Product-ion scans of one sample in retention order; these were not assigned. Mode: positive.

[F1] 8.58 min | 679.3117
productMz = [107.969, 157.119, 177.089, 203.169, 262.118, 298.747, 336.992, 337.107, 338.105, 365.135, 365.219, 366.141, 367.140, 662.573]
relInt = [4, 5, 5, 5, 4, 5, 4, 44, 21, 100, 4, 36, 9, 4]

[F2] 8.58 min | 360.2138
productMz = [105.033, 106.032, 163.076, 164.080, 165.086, 311.217, 345.236]
relInt = [31, 2, 100, 11, 2, 3, 3]

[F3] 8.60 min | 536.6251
productMz = [102.093, 112.959, 142.989, 221.144, 224.024, 261.121, 267.187, 274.052, 284.294, 296.299, 337.107, 343.804, 365.151, 432.830]
relInt = [65, 57, 52, 57, 57, 60, 52, 55, 100, 60, 95, 62, 55, 55]

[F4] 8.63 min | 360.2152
productMz = [91.053, 105.034, 106.039, 117.068, 149.063, 163.075, 164.078, 166.084, 216.160, 221.114, 233.934, 264.066, 272.901]
relInt = [3, 36, 3, 3, 3, 100, 13, 3, 3, 3, 3, 4, 3]

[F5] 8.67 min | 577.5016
productMz = [115.112, 173.154, 251.185, 261.110, 298.738, 337.102, 338.110, 347.287, 365.137, 568.932, 569.437, 569.930, 571.410, 571.916]
relInt = [29, 28, 28, 64, 17, 100, 38, 18, 41, 74, 69, 56, 26, 47]

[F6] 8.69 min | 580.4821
productMz = [115.111, 231.194, 251.186, 337.105, 464.363, 568.931, 569.433, 569.937, 570.432, 571.408, 571.919, 577.448, 577.944, 578.446]
relInt = [22, 25, 21, 21, 17, 23, 56, 44, 35, 21, 26, 59, 100, 31]

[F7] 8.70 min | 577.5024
productMz = [115.112, 117.090, 173.152, 174.156, 233.174, 261.108, 269.715, 301.217, 337.105, 568.934, 569.435, 569.941, 571.409, 571.914]
relInt = [17, 23, 32, 17, 20, 21, 16, 16, 21, 100, 60, 21, 35, 28]

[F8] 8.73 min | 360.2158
productMz = [92.957, 105.034, 106.033, 118.094, 158.967, 163.075, 164.078, 219.135]
relInt = [3, 21, 3, 3, 3, 100, 11, 3]

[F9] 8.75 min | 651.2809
productMz = [115.078, 139.920, 141.119, 255.244, 267.174, 274.210, 337.105, 338.110, 339.106, 363.299, 397.399, 539.417, 648.461, 649.472]
relInt = [4, 4, 4, 4, 3, 4, 100, 17, 10, 4, 4, 4, 4, 3]

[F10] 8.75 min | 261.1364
productMz = [158.804, 201.060, 227.163, 259.126]
relInt = [70, 52, 50, 100]

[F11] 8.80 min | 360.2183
productMz = [104.931, 105.032, 106.041, 129.093, 163.076, 163.131, 164.079, 165.080, 198.122, 209.115, 342.069]
relInt = [3, 34, 6, 3, 100, 2, 14, 3, 3, 3, 2]

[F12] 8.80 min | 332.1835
productMz = [105.034, 106.036, 107.967, 149.061, 150.063, 184.886, 184.970, 199.139, 215.068, 295.191]
relInt = [21, 6, 5, 100, 26, 5, 5, 5, 6, 5]

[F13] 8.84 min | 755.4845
productMz = [193.080, 203.069, 205.089, 216.184, 233.181, 269.982, 275.195, 325.714, 337.105, 338.110, 522.247, 752.506, 753.559, 753.602]
relInt = [10, 10, 9, 8, 8, 7, 8, 11, 100, 39, 9, 9, 8, 12]

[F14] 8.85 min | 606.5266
productMz = [115.111, 121.108, 261.111, 298.738, 356.783, 365.135, 366.137, 436.689, 453.840, 485.197, 597.955, 598.460, 600.445, 603.682]
relInt = [65, 43, 57, 43, 48, 87, 59, 49, 41, 43, 100, 62, 67, 41]

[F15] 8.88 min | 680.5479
productMz = [173.161, 233.178, 261.105, 327.078, 337.105, 338.105, 365.135, 366.139, 383.137, 384.146, 439.197, 495.257, 663.449, 664.455]
relInt = [6, 8, 8, 15, 52, 10, 100, 29, 17, 7, 12, 11, 13, 22]

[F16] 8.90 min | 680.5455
productMz = [261.110, 327.078, 337.104, 338.104, 339.108, 365.136, 366.139, 383.143, 384.147, 439.207, 440.203, 495.265, 663.454, 664.456]
relInt = [17, 14, 49, 10, 5, 100, 24, 12, 7, 16, 9, 8, 29, 24]

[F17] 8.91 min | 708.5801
productMz = [147.115, 251.051, 327.079, 365.135, 366.137, 383.137, 384.141, 404.282, 439.205, 440.212, 495.262, 574.398, 663.453, 664.453]
relInt = [6, 6, 8, 100, 25, 12, 7, 6, 21, 11, 17, 6, 34, 6]

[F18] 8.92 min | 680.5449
productMz = [307.110, 327.077, 337.104, 338.108, 365.137, 366.140, 383.139, 384.141, 439.200, 440.210, 495.265, 663.455, 664.453, 665.447]
relInt = [9, 12, 76, 13, 100, 27, 21, 7, 22, 13, 9, 31, 21, 7]

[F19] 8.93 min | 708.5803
productMz = [251.046, 327.075, 365.135, 366.141, 383.139, 439.200, 440.206, 495.267, 496.269, 608.392, 663.455, 664.454, 665.458, 706.621]
relInt = [4, 5, 100, 22, 9, 12, 4, 9, 3, 3, 18, 6, 6, 3]

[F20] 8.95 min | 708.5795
productMz = [147.116, 264.182, 307.110, 327.074, 365.135, 366.140, 367.150, 383.144, 439.204, 440.208, 495.268, 496.265, 607.398, 663.456]
relInt = [6, 5, 6, 12, 100, 20, 6, 19, 15, 7, 9, 7, 6, 23]

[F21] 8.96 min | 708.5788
productMz = [327.079, 365.136, 366.138, 367.143, 383.139, 439.198, 440.203, 495.263, 496.259, 551.320, 607.393, 663.454, 664.453, 665.469]
relInt = [13, 100, 24, 5, 22, 33, 8, 9, 8, 5, 6, 37, 16, 8]

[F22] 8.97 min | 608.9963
productMz = [147.115, 173.154, 236.211, 269.717, 289.240, 291.150, 597.947, 598.456, 598.961, 600.444, 600.935, 606.461, 606.965, 607.465]
relInt = [14, 30, 17, 26, 20, 18, 56, 29, 21, 19, 25, 81, 100, 56]

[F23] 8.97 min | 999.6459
productMz = [217.135, 308.860, 337.104, 337.150, 338.107, 339.111, 440.207, 575.842, 685.432, 686.461, 788.460, 872.627, 953.372, 997.886]
relInt = [7, 6, 100, 8, 17, 6, 6, 6, 19, 5, 7, 8, 8, 7]

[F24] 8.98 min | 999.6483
productMz = [105.031, 307.025, 329.233, 337.104, 338.105, 339.115, 428.929, 515.883, 559.951, 668.528, 685.436, 686.435, 798.492, 996.235]
relInt = [7, 8, 8, 100, 16, 7, 8, 8, 9, 7, 18, 15, 7, 8]

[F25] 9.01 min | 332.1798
productMz = [105.033, 106.038, 109.098, 125.094, 149.060, 149.099, 150.063, 184.886, 261.134, 269.862]
relInt = [29, 6, 4, 4, 100, 4, 19, 5, 4, 4]

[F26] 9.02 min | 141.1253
productMz = [89.879, 98.070, 100.052, 112.086, 116.982, 122.040, 123.074, 139.049]
relInt = [17, 43, 16, 100, 16, 16, 16, 17]

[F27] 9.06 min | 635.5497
productMz = [96.090, 175.135, 188.994, 242.930, 251.190, 327.745, 359.760, 379.267, 626.972, 627.475, 627.972, 628.466, 632.537, 633.531]
relInt = [28, 31, 26, 25, 22, 29, 26, 23, 100, 67, 27, 38, 25, 29]

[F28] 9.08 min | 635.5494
productMz = [115.112, 117.088, 173.153, 233.175, 243.178, 272.192, 298.736, 576.496, 626.969, 627.472, 627.974, 629.454, 629.946, 632.605]
relInt = [53, 30, 71, 26, 33, 31, 30, 28, 100, 68, 61, 25, 23, 21]

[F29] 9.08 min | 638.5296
productMz = [115.112, 173.155, 233.171, 327.757, 365.134, 626.979, 627.477, 627.979, 629.442, 635.430, 635.488, 635.990, 636.493, 636.992]
relInt = [14, 35, 12, 14, 16, 26, 17, 36, 21, 14, 98, 100, 58, 25]

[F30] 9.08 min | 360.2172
productMz = [105.032, 106.035, 119.905, 129.989, 158.961, 162.962, 163.076, 164.079, 165.076, 221.126, 249.183, 358.291]
relInt = [30, 3, 2, 2, 2, 3, 100, 17, 3, 2, 2, 2]

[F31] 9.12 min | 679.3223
productMz = [272.199, 283.259, 298.745, 337.104, 338.109, 355.095, 365.136, 365.656, 366.139, 367.137, 426.351, 439.203, 663.450, 664.452]
relInt = [3, 6, 3, 51, 4, 3, 100, 3, 25, 4, 3, 5, 3, 4]

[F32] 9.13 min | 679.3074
productMz = [233.172, 243.098, 269.714, 283.260, 337.106, 338.109, 365.134, 366.139, 367.146, 399.236, 439.203, 443.839, 663.454, 664.458]
relInt = [4, 3, 3, 4, 56, 14, 100, 17, 6, 3, 3, 3, 8, 3]

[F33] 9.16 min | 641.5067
productMz = [107.965, 173.152, 173.179, 214.150, 232.192, 365.138, 608.494, 631.443, 637.963, 638.469, 638.967, 639.413, 639.471, 639.978]
relInt = [12, 16, 11, 9, 9, 24, 11, 11, 100, 78, 52, 16, 25, 18]

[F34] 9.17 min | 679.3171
productMz = [243.102, 337.105, 338.107, 339.109, 365.135, 366.139, 367.137, 496.262, 676.429]
relInt = [2, 55, 13, 6, 100, 27, 4, 2, 2]

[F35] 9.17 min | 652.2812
productMz = [116.080, 141.117, 281.228, 292.271, 337.105, 337.865, 338.105, 339.083, 339.112, 357.212, 365.134, 371.255, 409.278, 649.393]
relInt = [4, 4, 3, 3, 100, 4, 25, 4, 5, 3, 3, 3, 3, 4]

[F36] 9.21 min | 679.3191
productMz = [269.254, 272.215, 283.258, 337.105, 338.108, 339.109, 343.229, 365.135, 366.138, 367.145, 439.207, 439.270, 663.450, 677.522]
relInt = [2, 3, 4, 46, 12, 3, 3, 100, 27, 4, 3, 2, 2, 2]

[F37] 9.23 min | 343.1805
productMz = [105.034, 106.036, 107.968, 129.989, 163.075, 164.078, 189.125, 209.104, 209.160, 215.181, 256.951, 258.995, 293.024, 341.270]
relInt = [26, 5, 4, 5, 100, 13, 4, 5, 7, 4, 5, 5, 5, 8]

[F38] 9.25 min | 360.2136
productMz = [90.974, 104.941, 105.034, 106.035, 107.965, 141.115, 141.945, 163.040, 163.075, 164.078, 192.946, 307.185, 321.101, 338.856]
relInt = [3, 4, 33, 7, 2, 2, 3, 4, 100, 10, 3, 3, 3, 3]

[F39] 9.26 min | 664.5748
productMz = [115.113, 117.091, 269.714, 337.106, 603.399, 643.579, 655.991, 656.493, 656.536, 657.154, 661.534, 661.627, 662.175, 663.002]
relInt = [54, 83, 60, 69, 58, 65, 71, 56, 52, 52, 62, 69, 100, 60]

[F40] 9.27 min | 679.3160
productMz = [337.105, 338.109, 339.108, 365.135, 366.138, 367.145, 495.265, 551.324, 607.397, 664.459, 675.511, 676.615, 677.502]
relInt = [61, 9, 2, 100, 22, 3, 3, 2, 3, 2, 2, 3, 3]

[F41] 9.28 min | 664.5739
productMz = [115.111, 173.155, 231.194, 270.221, 324.842, 337.097, 353.071, 445.312, 577.391, 655.997, 656.493, 662.164, 662.447, 662.483]
relInt = [100, 74, 73, 45, 48, 50, 56, 48, 61, 69, 89, 53, 47, 52]

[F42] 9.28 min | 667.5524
productMz = [115.111, 117.091, 173.155, 175.132, 231.193, 337.114, 655.994, 656.489, 657.000, 662.500, 664.508, 665.007, 665.511, 666.020]
relInt = [20, 11, 22, 11, 11, 11, 16, 23, 11, 12, 74, 100, 62, 20]

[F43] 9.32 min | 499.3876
productMz = [125.061, 175.013, 197.968, 213.224, 226.951, 227.169, 260.931, 277.923, 284.877, 324.337, 458.333, 482.219, 496.384, 497.394]
relInt = [26, 28, 33, 26, 28, 25, 29, 25, 26, 43, 26, 37, 100, 26]

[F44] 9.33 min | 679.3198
productMz = [131.073, 173.152, 264.864, 273.188, 277.920, 281.138, 337.105, 338.107, 365.136, 366.139, 367.143, 663.445, 676.582, 677.456]
relInt = [3, 3, 3, 3, 3, 3, 54, 17, 100, 28, 4, 3, 3, 5]

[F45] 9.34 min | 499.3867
productMz = [175.012, 190.132, 213.229, 243.941, 249.136, 249.192, 256.964, 259.197, 298.281, 337.097, 338.073, 414.241, 463.322, 497.462]
relInt = [71, 71, 74, 61, 65, 81, 68, 68, 68, 100, 65, 68, 65, 77]

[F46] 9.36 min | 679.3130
productMz = [175.128, 270.214, 283.260, 301.231, 337.104, 338.106, 359.262, 365.136, 366.140, 367.137, 439.200, 510.401, 663.448, 676.463]
relInt = [2, 2, 3, 2, 49, 11, 2, 100, 22, 3, 3, 2, 5, 3]

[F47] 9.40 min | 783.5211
productMz = [226.947, 330.197, 332.194, 337.106, 338.106, 339.113, 469.319, 470.333, 521.843, 565.398, 584.915, 669.479, 780.491, 781.052]
relInt = [8, 8, 8, 100, 14, 13, 11, 7, 8, 7, 7, 7, 7, 7]

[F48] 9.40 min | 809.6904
productMz = [97.103, 115.111, 173.154, 175.094, 231.191, 283.257, 327.287, 365.135, 366.141, 371.236, 552.368, 571.428, 669.962, 806.702]
relInt = [8, 9, 12, 8, 8, 11, 12, 100, 57, 8, 8, 9, 8, 9]

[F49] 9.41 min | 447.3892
productMz = [107.964, 141.164, 149.024, 150.028, 158.964, 161.079, 163.071, 167.033, 192.941, 226.946, 279.061, 361.161, 365.137, 445.312]
relInt = [5, 7, 100, 17, 9, 6, 7, 46, 7, 7, 6, 7, 18, 7]

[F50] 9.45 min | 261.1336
productMz = [107.074, 107.965, 138.068, 174.020, 205.081, 207.145, 259.084]
relInt = [96, 74, 89, 70, 85, 96, 100]

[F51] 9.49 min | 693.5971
productMz = [117.089, 173.152, 175.129, 255.225, 269.722, 291.222, 365.135, 365.197, 381.119, 430.302, 685.014, 685.524, 691.058, 691.443]
relInt = [40, 58, 42, 32, 53, 41, 44, 32, 37, 38, 100, 63, 58, 35]

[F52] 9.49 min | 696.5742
productMz = [115.116, 175.134, 231.196, 283.266, 328.263, 685.021, 686.028, 692.763, 693.232, 693.386, 693.530, 694.031, 694.529, 695.046]
relInt = [14, 12, 12, 17, 11, 13, 10, 9, 10, 9, 75, 100, 66, 17]

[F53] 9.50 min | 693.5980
productMz = [115.112, 117.093, 173.152, 174.152, 231.191, 233.180, 234.177, 298.738, 685.013, 685.520, 686.010, 687.492, 691.488, 691.862]
relInt = [30, 25, 81, 33, 50, 32, 22, 33, 100, 40, 62, 50, 27, 22]

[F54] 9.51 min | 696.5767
productMz = [117.091, 173.154, 231.193, 233.174, 327.755, 381.101, 685.011, 685.518, 686.021, 693.529, 694.031, 694.530, 694.983, 695.035]
relInt = [11, 21, 6, 7, 7, 7, 9, 15, 9, 65, 100, 40, 7, 16]

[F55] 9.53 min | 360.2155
productMz = [84.005, 105.034, 106.036, 162.904, 163.076, 164.080, 192.946, 277.912, 343.153, 344.158, 345.153]
relInt = [2, 29, 4, 2, 100, 15, 3, 3, 13, 8, 2]

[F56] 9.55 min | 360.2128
productMz = [105.033, 106.036, 163.075, 164.076, 165.085, 179.090, 192.951, 226.950]
relInt = [36, 5, 100, 11, 2, 3, 3, 2]

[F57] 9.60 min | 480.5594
productMz = [112.087, 123.943, 141.114, 166.918, 167.033, 191.930, 245.235, 256.264, 264.874, 310.877, 337.103, 338.112, 435.363, 465.375]
relInt = [26, 21, 100, 18, 18, 20, 18, 25, 19, 21, 21, 26, 33, 21]

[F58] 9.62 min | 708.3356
productMz = [214.154, 243.097, 301.224, 311.294, 329.255, 365.136, 366.140, 366.356, 367.139, 368.139, 387.227, 594.785, 706.485, 708.340]
relInt = [5, 5, 5, 5, 5, 100, 44, 5, 8, 6, 5, 5, 11, 5]

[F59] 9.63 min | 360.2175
productMz = [105.034, 107.040, 160.061, 163.041, 163.075, 163.990, 164.079, 209.118, 226.950, 296.186, 340.886]
relInt = [27, 2, 2, 2, 100, 2, 10, 2, 2, 2, 2]

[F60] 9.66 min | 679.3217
productMz = [231.190, 281.188, 283.264, 298.168, 299.747, 337.105, 338.109, 339.109, 363.910, 365.135, 365.934, 366.139, 367.150]
relInt = [3, 2, 3, 2, 2, 54, 11, 3, 2, 100, 2, 29, 4]

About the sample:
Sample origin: Homo sapiens
Acquired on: maXis
Preparation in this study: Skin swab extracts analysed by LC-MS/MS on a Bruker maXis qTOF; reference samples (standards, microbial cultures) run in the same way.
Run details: material: skin swab
Study: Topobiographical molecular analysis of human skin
